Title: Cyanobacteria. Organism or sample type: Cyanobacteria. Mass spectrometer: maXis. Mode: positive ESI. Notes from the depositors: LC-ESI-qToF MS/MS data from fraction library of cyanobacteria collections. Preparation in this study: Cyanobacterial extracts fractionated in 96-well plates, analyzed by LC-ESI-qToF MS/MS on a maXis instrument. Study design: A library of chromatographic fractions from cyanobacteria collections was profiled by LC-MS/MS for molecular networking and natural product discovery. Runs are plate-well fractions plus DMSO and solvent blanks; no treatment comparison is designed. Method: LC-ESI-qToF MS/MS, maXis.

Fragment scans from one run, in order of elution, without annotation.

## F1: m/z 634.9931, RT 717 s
strong (>30%): 226.9499 430.9143 362.9243 158.9626
medium (5-30%): 633.4387 129.9848 431.9144 569.3154 498.9023 420.9031 262.2602 633.3589 632.4447 395.1749 257.2717 432.9488 570.3168 363.9302 564.4907 245.1062 451.1964 608.4037

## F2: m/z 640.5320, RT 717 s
strong (>30%): 637.3981 569.3230 226.9499 504.8765 301.2172 638.4260 345.1240 158.9635 229.1511 469.9329 623.4350 166.9846 575.8506 186.0891 503.1835 637.5493 155.0665 165.0132 287.1541 381.2889 521.5860
medium (5-30%): 265.9673

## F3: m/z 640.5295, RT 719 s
strong (>30%): 637.4197 569.3155 638.4207 570.3088 125.0977 637.5244 638.4548 343.9461 589.7812 582.8481 399.2081 303.2341 362.9437 474.9371 108.0803 401.9520 572.9231 265.9610 283.2746 453.1728 638.6791 625.5985

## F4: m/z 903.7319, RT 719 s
strong (>30%): 226.9500 362.9219
medium (5-30%): 634.8817 430.9162 770.8423 702.8619 498.8968 566.8878 363.9272 488.8705 494.5607 167.0208 454.4995 547.2794 190.1226 521.4683 516.2606 603.0175 480.5648 505.2302 699.8530 702.9410

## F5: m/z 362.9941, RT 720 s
strong (>30%): 226.9512 158.9627
medium (5-30%): 361.1463 295.1740 361.2290 332.1234 270.2456 191.1943 299.2148 360.1255 151.0520 361.2592 361.3349 305.1466 322.1691 347.1719 182.0832
weak (<5%): 184.8836 227.9530 360.2353 227.2696

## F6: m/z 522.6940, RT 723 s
strong (>30%): 520.5762 270.3146
medium (5-30%): 320.8597 388.8503 488.6995 465.5316 513.6017 485.7919 213.9195 289.1813 186.9971 298.3526 342.0855 488.2905 256.2901 486.7968 500.8840 519.5721 520.3222 226.9518 299.1011 406.9022

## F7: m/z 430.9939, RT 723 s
strong (>30%): 226.9519 429.3164
medium (5-30%): 158.9630 429.2799 227.9540 228.9518 428.3117 198.0056 119.8768 387.2417 226.9910 429.1708 129.9873 261.0487 371.0670 294.9419
weak (<5%): 133.0871 415.2427 318.8633 50.9899 90.9791 166.0939

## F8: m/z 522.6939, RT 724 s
strong (>30%): 270.3138 520.5776 282.3162 205.1638 184.8915 519.5847 387.1395
medium (5-30%): 467.3317 401.1426 493.5716 522.7003 269.2747 330.8586 519.5566 483.3430 503.8671 478.8086 518.3309 520.9368 206.0454 227.1617 271.1456

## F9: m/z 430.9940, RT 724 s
strong (>30%): 226.9517
medium (5-30%): 429.3205 158.9645 429.1713 184.8876 294.9333 144.1005 362.9236 149.0275 428.2217 177.1136 373.1815 309.1810 327.1989 297.0980 259.0462 307.2109 428.4333 114.9995 415.2488 429.3836 175.0164

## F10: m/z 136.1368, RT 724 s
strong (>30%): 121.0886 120.0788 122.0863
medium (5-30%): 106.0653 98.0952 134.0911 73.9482 107.0732 121.1107 103.0515

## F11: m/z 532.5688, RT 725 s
strong (>30%): 226.9505 284.2927 529.8108 529.3079
medium (5-30%): 279.2588 189.0870 303.6674 325.0501 204.8504 327.1233 432.1960 256.2644 85.0051 122.0695 530.3121 227.0447 199.0567 364.9479 233.8042 289.7971 311.3329 347.1640

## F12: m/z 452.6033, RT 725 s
strong (>30%): 413.2807 226.2548 246.1202 450.2904 383.1103 240.9873 450.4412 419.2483 450.1118 450.3525 408.2480 442.9096 270.0984 394.4324 387.9665 149.0242 385.2294 385.2904 189.0188 229.2630 240.2681 395.2034
